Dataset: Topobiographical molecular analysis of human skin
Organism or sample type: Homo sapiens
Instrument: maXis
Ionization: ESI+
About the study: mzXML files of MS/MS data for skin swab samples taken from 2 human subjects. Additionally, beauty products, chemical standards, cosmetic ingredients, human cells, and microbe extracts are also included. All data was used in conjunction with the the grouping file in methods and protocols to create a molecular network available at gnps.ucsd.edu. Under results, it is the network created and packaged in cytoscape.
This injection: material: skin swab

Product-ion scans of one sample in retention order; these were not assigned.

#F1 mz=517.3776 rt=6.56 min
[132.066,69]|[209.076,69]|[221.134,69]|[232.129,78]|[324.805,75]|
[370.215,78]|[455.280,72]|[514.362,126]|[515.374,201]|[517.371,999]

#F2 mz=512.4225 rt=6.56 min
[107.087,415]|[135.083,404]|[177.110,292]|[188.108,314]|[301.272,370]|
[327.199,415]|[397.277,415]|[495.388,999]|[496.392,550]|[512.417,505]

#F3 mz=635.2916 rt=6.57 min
[133.089,60]|[339.226,60]|[371.231,67]|[539.418,186]|[540.428,104]|
[541.437,71]|[556.441,999]|[557.441,319]|[577.346,63]|[635.283,401]

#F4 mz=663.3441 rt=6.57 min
[142.938,76]|[195.060,56]|[239.087,57]|[265.101,32]|[499.355,38]|
[543.389,232]|[544.387,94]|[562.403,60]|[563.411,58]|[663.338,999]

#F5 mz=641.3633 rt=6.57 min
[207.104,24]|[341.206,25]|[345.241,39]|[517.369,117]|[541.463,26]|
[556.434,34]|[561.398,999]|[562.402,264]|[563.405,76]|[564.406,36]

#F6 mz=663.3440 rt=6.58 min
[142.939,27]|[195.061,23]|[239.088,25]|[499.357,23]|[543.387,182]|
[544.388,77]|[545.387,22]|[561.396,44]|[562.408,38]|[663.336,999]

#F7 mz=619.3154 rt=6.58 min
[142.937,36]|[239.086,51]|[257.252,48]|[287.149,48]|[499.364,151]|
[500.358,46]|[501.369,42]|[539.423,140]|[540.418,99]|[619.309,999]

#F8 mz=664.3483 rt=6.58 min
[142.942,92]|[239.087,100]|[287.152,70]|[499.361,74]|[543.386,605]|
[544.391,290]|[545.394,64]|[583.378,62]|[583.441,62]|[664.341,999]

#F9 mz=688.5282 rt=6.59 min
[131.954,231]|[257.125,242]|[375.236,252]|[561.397,746]|[562.407,494]|
[605.427,999]|[606.423,547]|[671.495,936]|[672.504,410]|[686.507,252]

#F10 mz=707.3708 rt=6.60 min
[239.087,27]|[309.123,36]|[331.181,28]|[587.413,229]|[588.415,77]|
[605.420,60]|[606.425,84]|[607.429,107]|[608.439,42]|[707.361,999]

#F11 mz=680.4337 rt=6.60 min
[221.136,65]|[365.135,54]|[543.384,54]|[583.447,201]|[584.449,96]|
[585.467,53]|[600.469,999]|[601.475,312]|[602.479,76]|[605.426,149]

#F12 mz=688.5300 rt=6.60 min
[133.082,91]|[134.096,66]|[353.218,98]|[365.130,115]|[371.256,98]|
[561.399,228]|[562.400,81]|[605.425,999]|[606.426,595]|[671.492,127]

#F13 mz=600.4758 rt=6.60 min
[133.083,106]|[181.120,57]|[257.250,122]|[317.207,83]|[517.370,69]|
[518.376,133]|[519.379,71]|[583.440,533]|[584.448,126]|[600.469,999]

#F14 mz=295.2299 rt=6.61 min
[109.103,259]|[113.059,521]|[115.040,238]|[125.059,542]|[151.077,210]|
[233.226,219]|[249.223,274]|[277.216,999]|[278.219,301]|[293.207,372]

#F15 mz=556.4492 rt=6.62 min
[133.086,123]|[169.195,102]|[177.112,184]|[243.158,120]|[257.247,202]|
[275.142,105]|[371.223,251]|[539.415,932]|[540.415,237]|[556.442,999]

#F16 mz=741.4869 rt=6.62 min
[233.072,54]|[457.218,44]|[525.389,55]|[577.384,48]|[627.451,52]|
[644.491,999]|[645.496,342]|[646.499,69]|[649.449,822]|[650.442,47]

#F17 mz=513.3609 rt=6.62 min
[133.084,97]|[177.111,133]|[257.246,224]|[301.275,89]|[327.199,149]|
[397.271,133]|[495.387,408]|[496.392,151]|[511.341,157]|[513.355,999]

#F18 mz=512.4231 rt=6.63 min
[133.086,260]|[177.109,157]|[257.247,190]|[283.172,114]|[301.273,172]|
[327.202,278]|[495.387,999]|[496.394,469]|[505.865,95]|[512.418,622]

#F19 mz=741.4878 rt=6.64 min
[141.114,82]|[146.087,64]|[183.036,60]|[197.007,51]|[342.265,58]|
[644.494,926]|[645.498,394]|[646.504,117]|[649.450,999]|[649.619,55]

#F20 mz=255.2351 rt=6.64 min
[103.075,154]|[117.093,94]|[125.095,73]|[139.114,73]|[163.076,129]|
[197.189,175]|[215.200,999]|[216.209,113]|[233.207,253]|[237.225,110]

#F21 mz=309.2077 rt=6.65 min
[135.119,71]|[137.098,62]|[151.153,74]|[203.191,91]|[211.170,82]|
[223.104,62]|[291.232,94]|[307.220,62]|[307.264,69]|[309.205,999]

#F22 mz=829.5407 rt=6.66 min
[110.073,102]|[248.056,114]|[341.261,110]|[513.355,134]|[697.431,102]|
[732.543,918]|[733.546,471]|[737.499,999]|[738.497,134]|[769.645,110]

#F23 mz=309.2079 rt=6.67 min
[97.101,489]|[106.090,469]|[135.114,755]|[207.178,775]|[211.168,469]|
[221.153,489]|[231.178,469]|[263.230,489]|[285.151,469]|[291.234,999]

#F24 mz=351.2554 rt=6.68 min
[91.052,451]|[98.979,509]|[105.071,548]|[151.095,999]|[173.129,470]|
[199.092,490]|[309.205,764]|[317.214,568]|[349.247,823]|[349.278,470]

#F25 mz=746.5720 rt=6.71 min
[133.101,87]|[161.096,83]|[257.061,83]|[300.197,83]|[465.324,94]|
[483.358,97]|[500.173,87]|[729.534,125]|[731.542,111]|[746.564,999]

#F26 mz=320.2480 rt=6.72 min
[145.087,999]|[146.089,79]|[191.048,56]|[193.117,52]|[201.148,428]|
[202.153,119]|[219.159,75]|[303.212,92]|[318.210,73]|[318.712,92]

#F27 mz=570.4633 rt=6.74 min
[133.086,117]|[177.112,206]|[221.134,133]|[265.166,143]|[315.289,186]|
[371.227,206]|[372.235,146]|[553.428,702]|[554.437,360]|[570.459,999]

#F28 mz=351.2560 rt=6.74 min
[127.149,76]|[147.113,71]|[151.096,125]|[170.994,71]|[230.131,74]|
[309.134,91]|[331.271,96]|[333.298,173]|[349.263,82]|[351.251,999]

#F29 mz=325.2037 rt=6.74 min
[143.073,324]|[147.072,366]|[177.086,338]|[207.115,310]|[233.223,324]|
[234.230,310]|[269.134,464]|[285.277,464]|[307.147,338]|[323.275,999]

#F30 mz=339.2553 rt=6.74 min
[113.059,172]|[139.110,165]|[151.089,284]|[256.064,152]|[264.247,152]|
[295.235,152]|[296.304,146]|[296.865,146]|[309.176,192]|[337.101,999]
